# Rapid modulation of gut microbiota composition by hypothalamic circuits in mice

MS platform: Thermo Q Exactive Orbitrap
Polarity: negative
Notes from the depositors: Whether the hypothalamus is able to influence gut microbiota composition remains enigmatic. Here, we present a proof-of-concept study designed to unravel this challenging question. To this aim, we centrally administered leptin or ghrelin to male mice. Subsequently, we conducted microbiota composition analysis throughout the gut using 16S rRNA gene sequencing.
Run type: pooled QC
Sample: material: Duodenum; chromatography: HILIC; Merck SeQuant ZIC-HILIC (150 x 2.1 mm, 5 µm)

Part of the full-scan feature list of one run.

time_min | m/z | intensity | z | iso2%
12.43 | 142.983 | 1.9e5 | - | -
12.43 | 208.935 | 1.6e5 | - | -
12.43 | 514.284 | 1.4e5 | - | -
12.43 | 226.997 | 1.3e5 | - | -
12.43 | 254.015 | 1.2e5 | - | -
12.43 | 155.000 | 9.0e4 | - | -
12.43 | 169.052 | 8.4e4 | - | -
12.43 | 135.972 | 7.6e4 | - | -
12.43 | 210.932 | 6.1e4 | - | -
12.43 | 162.840 | 5.6e4 | - | -
12.43 | 175.003 | 4.3e4 | - | -
12.43 | 205.036 | 3.8e4 | - | -
12.43 | 780.059 | 3.0e4 | - | -
12.43 | 173.958 | 2.5e4 | - | -
12.43 | 118.024 | 2.2e4 | - | -
12.48 | 238.068 | 3.3e5 | - | -
12.48 | 211.050 | 1.5e5 | - | -
12.48 | 182.997 | 1.1e5 | - | -
12.48 | 217.992 | 8.5e4 | - | -
12.48 | 160.843 | 7.2e4 | - | -
12.48 | 391.184 | 6.6e4 | - | -
12.48 | 144.979 | 6.0e4 | - | -
12.48 | 228.099 | 5.9e4 | - | -
12.48 | 139.005 | 5.2e4 | - | -
12.48 | 208.974 | 4.9e4 | - | -
12.48 | 245.947 | 4.4e4 | - | -
12.48 | 377.168 | 4.4e4 | - | -
12.48 | 128.073 | 4.0e4 | - | -
12.48 | 62.985 | 3.8e4 | - | -
12.48 | 194.925 | 2.9e4 | - | -
12.48 | 127.041 | 2.4e4 | - | -
12.54 | 549.166 | 6.2e5 | - | -
12.54 | 300.049 | 4.2e5 | - | -
12.54 | 135.032 | 2.0e5 | - | -
12.54 | 404.179 | 1.8e5 | - | -
12.54 | 304.115 | 1.3e5 | - | -
12.54 | 617.156 | 7.6e4 | - | -
12.54 | 386.169 | 5.6e4 | - | -
12.54 | 125.001 | 5.3e4 | - | -
12.54 | 503.160 | 5.1e4 | - | -
12.54 | 69.009 | 3.9e4 | - | -
12.54 | 189.933 | 2.9e4 | - | -
12.59 | 242.076 | 6.3e5 | - | -
12.59 | 233.078 | 2.6e5 | - | -
12.59 | 331.126 | 2.0e5 | - | -
12.59 | 182.981 | 1.0e5 | - | -
12.59 | 157.063 | 4.7e4 | - | -
12.59 | 130.063 | 4.0e4 | - | -
12.59 | 157.052 | 3.3e4 | - | -
12.59 | 183.056 | 2.7e4 | - | -
12.64 | 165.041 | 2.9e5 | - | -
12.64 | 162.983 | 1.1e5 | - | -
12.64 | 229.012 | 4.7e4 | - | -
12.64 | 84.944 | 3.3e4 | - | -
12.64 | 180.068 | 3.0e4 | - | -
12.70 | 78.958 | 1.8e5 | - | -
12.70 | 303.131 | 1.3e5 | - | -
12.70 | 496.325 | 6.3e4 | - | -
12.70 | 121.006 | 4.3e4 | - | -
12.70 | 153.032 | 2.5e4 | - | -
12.75 | 282.036 | 8.0e5 | - | -
12.75 | 246.110 | 5.4e5 | - | -
12.75 | 68.996 | 4.4e5 | - | -
12.75 | 91.028 | 3.5e5 | - | -
12.75 | 451.267 | 2.9e5 | 1 | -
12.75 | 487.215 | 2.5e5 | - | -
12.75 | 90.980 | 1.5e5 | - | -
12.75 | 208.055 | 5.1e4 | - | -
12.75 | 255.010 | 4.5e4 | - | -
12.80 | 232.094 | 8.0e5 | - | -
12.80 | 276.120 | 2.9e5 | - | -
12.80 | 133.011 | 2.3e5 | - | -
12.80 | 312.109 | 2.1e5 | - | -
12.80 | 505.226 | 1.1e5 | - | -
12.80 | 228.983 | 7.9e4 | - | -
12.80 | 129.938 | 3.4e4 | - | -
12.80 | 125.026 | 2.8e4 | - | -
12.86 | 274.104 | 4.3e5 | - | -
12.86 | 91.028 | 3.2e5 | - | -
12.86 | 243.018 | 2.7e5 | - | -
12.86 | 263.024 | 2.6e5 | - | -
12.86 | 182.998 | 1.2e5 | - | -
12.86 | 333.059 | 9.1e4 | - | -
12.86 | 138.861 | 3.3e4 | - | -
12.91 | 142.976 | 7.6e5 | - | -
12.91 | 194.947 | 4.2e5 | - | -
12.91 | 336.595 | 2.2e5 | 2 | -
12.91 | 159.966 | 1.5e5 | - | -
12.91 | 174.948 | 1.4e5 | - | -
12.91 | 334.125 | 1.1e5 | - | -
12.91 | 295.609 | 1.1e5 | - | -
12.91 | 674.200 | 1.1e5 | - | -
12.91 | 249.942 | 7.1e4 | - | -
12.91 | 191.020 | 6.9e4 | - | -
12.91 | 132.948 | 6.8e4 | - | -
12.91 | 180.932 | 6.5e4 | - | -
12.91 | 133.056 | 4.9e4 | - | -
12.91 | 314.905 | 4.2e4 | - | -
12.91 | 133.007 | 3.7e4 | - | -
12.96 | 175.073 | 7.8e5 | - | -
12.96 | 301.131 | 2.6e5 | - | -
12.96 | 133.010 | 2.4e5 | - | -
12.96 | 187.943 | 2.0e5 | - | -
12.96 | 216.929 | 1.5e5 | - | -
12.96 | 229.937 | 1.1e5 | - | -
12.96 | 260.089 | 1.0e5 | - | -
12.96 | 90.993 | 1.0e5 | - | -
12.96 | 176.937 | 8.5e4 | - | -
12.96 | 303.060 | 8.3e4 | - | -
12.96 | 183.000 | 5.7e4 | - | -
12.96 | 360.153 | 5.5e4 | - | -
12.96 | 317.010 | 5.4e4 | - | -
12.96 | 395.124 | 4.9e4 | - | -
12.96 | 98.026 | 4.5e4 | - | -
12.96 | 390.870 | 4.0e4 | - | -
12.96 | 145.015 | 3.7e4 | - | -
12.96 | 190.019 | 3.5e4 | - | -
12.96 | 210.963 | 2.8e4 | - | -
13.02 | 132.869 | 7.4e5 | - | -
13.02 | 164.958 | 4.8e5 | - | -
13.02 | 175.026 | 3.3e5 | 1 | -
13.02 | 133.021 | 2.2e5 | - | -
13.02 | 232.945 | 1.1e5 | - | -
13.02 | 333.142 | 9.9e4 | - | -
13.02 | 88.989 | 7.4e4 | - | -
13.02 | 189.053 | 6.9e4 | - | -
13.02 | 259.022 | 6.7e4 | - | -
13.02 | 112.991 | 6.5e4 | - | -
13.02 | 308.099 | 5.9e4 | - | -
13.02 | 284.916 | 5.4e4 | - | -
13.02 | 233.936 | 5.2e4 | - | -
13.02 | 63.993 | 4.8e4 | - | -
13.02 | 238.021 | 3.3e4 | - | -
13.07 | 131.047 | 7.8e5 | - | -
13.07 | 276.120 | 5.4e5 | - | -
13.07 | 68.996 | 4.8e5 | - | -
13.07 | 134.866 | 4.2e5 | - | -
13.07 | 233.078 | 4.2e5 | - | -
13.07 | 253.050 | 2.1e5 | - | -
13.07 | 232.932 | 1.8e5 | - | -
13.07 | 248.922 | 1.6e5 | - | -
13.07 | 306.131 | 1.4e5 | - | -
13.07 | 413.179 | 1.1e5 | - | -
13.07 | 130.959 | 1.1e5 | - | -
13.07 | 208.935 | 9.4e4 | - | -
13.07 | 192.930 | 9.1e4 | - | -
13.07 | 159.973 | 8.9e4 | - | -
13.07 | 181.948 | 8.0e4 | - | -
13.07 | 157.977 | 7.2e4 | - | -
13.07 | 103.005 | 6.8e4 | - | -
13.07 | 210.970 | 4.9e4 | - | -
13.07 | 129.032 | 4.5e4 | - | -
13.07 | 132.975 | 4.3e4 | - | -
13.07 | 133.057 | 4.3e4 | - | -
13.07 | 149.992 | 3.9e4 | - | -
13.07 | 122.977 | 3.4e4 | - | -
13.07 | 172.027 | 2.9e4 | - | -
13.12 | 90.981 | 4.0e5 | - | -
13.12 | 235.954 | 1.5e5 | - | -
13.12 | 363.152 | 1.3e5 | - | -
13.12 | 66.010 | 1.3e5 | - | -
13.12 | 437.252 | 1.0e5 | - | -
13.12 | 158.992 | 6.5e4 | - | -
13.12 | 157.013 | 6.0e4 | - | -
13.12 | 267.953 | 5.3e4 | - | -
13.12 | 428.287 | 4.0e4 | - | -
13.18 | 136.864 | 2.0e5 | - | -
13.18 | 268.079 | 1.8e5 | - | -
13.18 | 129.977 | 1.5e5 | - | -
13.18 | 294.076 | 5.4e4 | - | -
13.18 | 221.903 | 5.3e4 | - | -
13.18 | 248.960 | 5.0e4 | - | -
13.18 | 85.005 | 3.9e4 | - | -
13.18 | 467.262 | 3.3e4 | - | -
13.18 | 344.157 | 2.3e4 | - | -
13.23 | 246.110 | 9.1e5 | - | -
13.23 | 146.967 | 4.6e5 | - | -
13.23 | 202.084 | 4.0e5 | - | -
13.23 | 91.028 | 3.4e5 | - | -
13.23 | 321.087 | 1.4e5 | - | -
13.23 | 133.022 | 1.4e5 | - | -
13.23 | 116.930 | 1.2e5 | - | -
13.23 | 180.974 | 1.2e5 | - | -
13.23 | 162.840 | 1.2e5 | - | -
13.23 | 91.019 | 9.7e4 | - | -
13.23 | 434.189 | 7.6e4 | - | -
13.23 | 96.010 | 7.5e4 | - | -
13.23 | 233.930 | 6.3e4 | - | -
13.23 | 144.979 | 4.5e4 | - | -
13.23 | 361.137 | 3.5e4 | - | -
13.23 | 166.016 | 2.7e4 | - | -
13.29 | 188.069 | 4.0e5 | - | -
13.29 | 317.110 | 1.6e5 | - | -
13.29 | 217.992 | 6.8e4 | - | -
13.29 | 240.911 | 3.4e4 | - | -
13.34 | 258.038 | 3.6e5 | - | -
13.34 | 306.131 | 1.7e5 | - | -
13.34 | 289.115 | 1.4e5 | - | -
13.34 | 371.267 | 1.3e5 | - | -
13.34 | 390.163 | 8.2e4 | - | -
